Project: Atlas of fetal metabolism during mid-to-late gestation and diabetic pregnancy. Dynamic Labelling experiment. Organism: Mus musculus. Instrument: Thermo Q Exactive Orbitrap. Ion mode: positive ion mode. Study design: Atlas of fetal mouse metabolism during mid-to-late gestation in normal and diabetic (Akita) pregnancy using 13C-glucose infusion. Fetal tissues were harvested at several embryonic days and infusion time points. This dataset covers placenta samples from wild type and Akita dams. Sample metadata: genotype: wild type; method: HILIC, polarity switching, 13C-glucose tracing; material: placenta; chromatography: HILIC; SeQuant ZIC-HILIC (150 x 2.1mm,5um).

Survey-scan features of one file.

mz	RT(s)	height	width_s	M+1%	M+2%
314.9628	621	6.3e3	14	-	-
96.0891	621	5.3e3	203	-	-
157.0855	621	4.3e3	213	-	-
185.1168	621	3.8e3	61	-	-
118.0684	621	3.5e3	196	-	-
137.0706	621	3.3e3	27	-	-
291.1693	621	3.0e3	21	-	-
452.3196	621	2.9e3	24	-	-
502.0004	625	8.3e4	21	12	-
528.9377	625	6.5e4	21	12	-
550.9195	625	3.3e4	21	-	-
102.1279	625	2.0e4	38	-	-
572.9014	625	1.9e4	17	-	-
212.0807	625	1.5e4	51	-	-
112.1162	625	1.4e4	176	-	-
292.9810	625	1.1e4	14	-	-
262.0495	625	8.2e3	27	-	-
509.9758	625	8.0e3	14	-	-
176.9942	625	7.9e3	14	-	-
310.0077	625	6.6e3	14	-	-
112.1174	625	6.1e3	132	-	-
588.9043	625	5.6e3	14	-	-
125.0595	625	4.1e3	223	-	-
544.9109	625	4.0e3	14	-	-
218.1493	625	3.6e3	31	-	-
332.1841	625	3.3e3	34	-	-
262.1427	625	2.9e3	98	-	-
218.9867	628	3.7e3	20	-	-
169.0967	628	3.2e3	31	-	-
203.0521	631	3.5e3	31	-	-
237.0755	631	3.3e3	31	-	-
171.1200	631	3.2e3	74	-	-
280.2623	631	3.2e3	54	-	-
146.9252	631	3.2e3	31	-	-
138.0658	631	3.1e3	71	-	-
136.1118	631	3.1e3	24	-	-
123.9642	631	2.7e3	20	-	-
315.0784	635	2.5e4	30	-	-
537.0967	635	2.5e4	17	-	-
252.9710	635	1.7e4	17	-	-
306.0741	635	1.7e4	20	-	-
308.0898	635	1.3e4	37	-	-
113.1090	635	7.2e3	13	-	-
548.0875	635	7.1e3	13	-	-
234.0641	635	6.8e3	54	-	-
386.9245	635	6.6e3	20	-	-
173.1028	635	5.1e3	20	-	-
187.1071	635	4.5e3	170	-	-
238.1790	635	3.9e3	716	-	-
176.0912	635	3.4e3	24	-	-
186.1848	635	3.4e3	115	-	-
258.9791	638	8.3e4	20	6	-
205.1291	638	6.6e4	17	-	-
451.0050	638	3.0e4	17	-	-
472.9868	638	1.6e4	17	-	-
243.0254	638	1.6e4	17	-	-
328.0561	638	1.6e4	17	-	-
112.1083	638	1.4e4	47	-	-
448.0840	638	1.3e4	17	-	-
356.9553	638	1.1e4	17	-	-
320.9530	638	1.0e4	20	-	-
215.0068	638	8.4e3	13	-	-
274.9528	638	8.4e3	17	-	-
378.9372	638	8.1e3	17	-	-
494.9690	638	7.4e3	13	-	-
289.9792	638	5.5e3	13	-	-
674.1241	638	4.9e3	13	-	-
111.0077	638	4.7e3	13	-	-
472.6061	638	4.6e3	23	-	-
470.0655	638	4.3e3	13	-	-
103.0867	638	3.9e3	30	-	-
356.9436	638	3.9e3	13	-	-
131.0812	638	3.8e3	125	-	-
152.0702	638	3.3e3	41	-	-
139.0862	638	3.2e3	88	-	-
170.0807	638	2.5e3	23	-	-
264.1581	638	2.4e3	20	-	-
230.9894	641	4.7e4	20	-	-
280.9609	641	3.7e4	23	-	-
210.0604	641	2.5e4	20	-	-
505.9715	641	2.5e4	17	-	-
154.9687	641	2.5e4	20	-	-
147.0283	641	1.7e4	17	-	-
527.9536	641	1.6e4	17	-	-
193.0338	641	1.6e4	17	-	-
175.0233	641	9.6e3	13	-	-
129.0180	641	9.5e3	13	-	-
132.9869	641	9.0e3	17	-	-
340.9702	641	8.7e3	17	-	-
139.0022	641	6.0e3	17	-	-
296.9347	641	4.9e3	13	-	-
109.0284	641	4.8e3	30	-	-
189.1228	641	3.9e3	27	-	-
195.1375	641	3.4e3	54	-	-
99.0442	641	2.8e3	64	-	-
328.0735	645	5.9e4	16	-	-
109.0761	645	5.1e4	23	-	-
539.1605	645	1.5e4	13	-	-
127.0387	645	1.1e4	23	-	-
225.0148	645	9.8e3	20	-	-
234.0885	645	6.9e3	16	-	-
307.0582	645	3.9e3	23	-	-
168.0651	645	3.2e3	27	-	-
371.0219	645	2.8e3	30	-	-
206.0663	645	2.6e3	57	-	-
362.9836	648	7.2e4	20	-	-
341.0018	648	5.6e4	20	-	-
371.6028	648	4.7e4	16	30	-
384.9654	648	4.4e4	16	-	-
742.1982	648	3.1e4	16	-	-
306.0917	648	2.0e4	20	-	-
263.0862	648	1.3e4	13	-	-
194.0976	648	7.0e3	64	-	-
440.9604	648	6.3e3	16	-	-
207.0046	648	5.1e3	13	-	-
129.0908	648	2.8e3	20	-	-
209.1533	648	2.6e3	40	-	-
406.9473	651	2.8e4	20	-	-
186.1596	651	1.4e4	30	-	-
617.1036	651	9.6e3	23	-	-
168.9892	651	9.3e3	23	-	-
556.0988	651	8.3e3	16	-	-
428.9289	651	6.7e3	20	-	-
366.9552	651	4.6e3	23	-	-
97.0762	651	3.7e3	78	-	-
574.0697	651	3.7e3	13	-	-
639.0845	651	3.3e3	13	-	-
266.9654	655	6.0e4	23	-	-
288.9472	655	1.7e4	23	-	-
310.9289	655	1.3e4	23	-	-
332.9108	655	8.8e3	24	-	-
240.1698	655	3.2e3	54	-	-
72.0449	655	3.1e3	64	-	-
354.8925	658	4.4e3	31	-	-
202.0679	658	3.0e3	33	-	-
136.1117	658	2.9e3	21	-	-
158.1284	661	1.0e4	17	-	-
243.9356	661	3.8e3	99	-	-
247.9638	661	3.1e3	21	-	-
93.0701	661	2.7e3	54	-	-
125.0820	661	2.4e3	31	-	-
161.1280	665	1.5e4	37	-	-
204.1469	665	1.4e4	17	-	-
353.0019	665	1.0e4	17	-	-
203.1396	665	8.3e3	14	-	-
203.1580	665	4.8e3	17	-	-
306.9057	665	3.1e3	51	-	-
81.0451	665	2.7e3	20	-	-
128.9582	665	2.4e3	17	-	-
266.9135	668	1.0e4	126	-	-
366.8722	668	4.9e3	113	-	-
208.9382	668	3.0e3	89	-	-
172.1690	668	2.5e3	31	-	-
112.1080	672	1.1e4	92	-	-
163.0385	672	3.2e3	143	-	-
301.1510	675	2.9e4	17	-	-
250.0371	675	1.8e4	27	-	-
459.6152	675	1.8e4	17	-	-
122.0267	675	7.8e3	27	-	-
218.1492	675	6.5e3	24	-	-
323.1329	675	4.1e3	13	-	-
272.0187	675	3.7e3	17	-	-
318.8988	675	3.3e3	27	-	-
170.0807	675	3.1e3	37	-	-
128.0816	675	2.7e3	30	-	-
213.1201	679	1.1e4	20	-	-
140.0369	679	7.5e3	34	-	-
224.8803	679	5.3e3	34	-	-
163.1072	679	5.2e3	27	-	-
140.1178	679	2.9e3	34	-	-
213.1840	679	2.6e3	37	-	-
291.1690	679	2.6e3	68	-	-
115.0865	682	5.5e4	27	-	-
405.0076	682	3.9e4	20	-	-
603.0209	682	1.8e4	20	-	-
598.0654	682	1.6e4	20	-	-
279.6850	682	1.5e4	24	34	-
625.0028	682	1.4e4	20	-	-
184.8883	682	9.9e3	37	-	-
155.0785	682	8.9e3	27	-	-
646.9845	682	7.8e3	14	-	-
444.2681	682	6.3e3	27	-	-
581.0387	682	5.9e3	14	-	-
177.0605	682	5.6e3	24	-	-
70.0656	682	4.1e3	24	-	-
265.9173	682	3.0e3	99	-	-
129.0907	682	2.5e3	14	-	-
545.9777	685	4.7e4	20	13	-
567.9595	685	3.0e4	20	-	-
499.0778	685	2.2e4	17	-	-
589.9414	685	1.6e4	20	-	-
611.9228	685	9.0e3	20	-	-
152.0557	685	4.5e3	20	-	-
370.1842	685	2.5e3	27	-	-
239.1128	689	1.0e4	17	-	-
633.9051	689	4.5e3	13	-	-
115.1229	689	4.5e3	146	-	-
314.1779	689	3.0e3	44	-	-
205.1542	689	2.9e3	14	-	-
341.0020	692	1.3e4	17	-	-
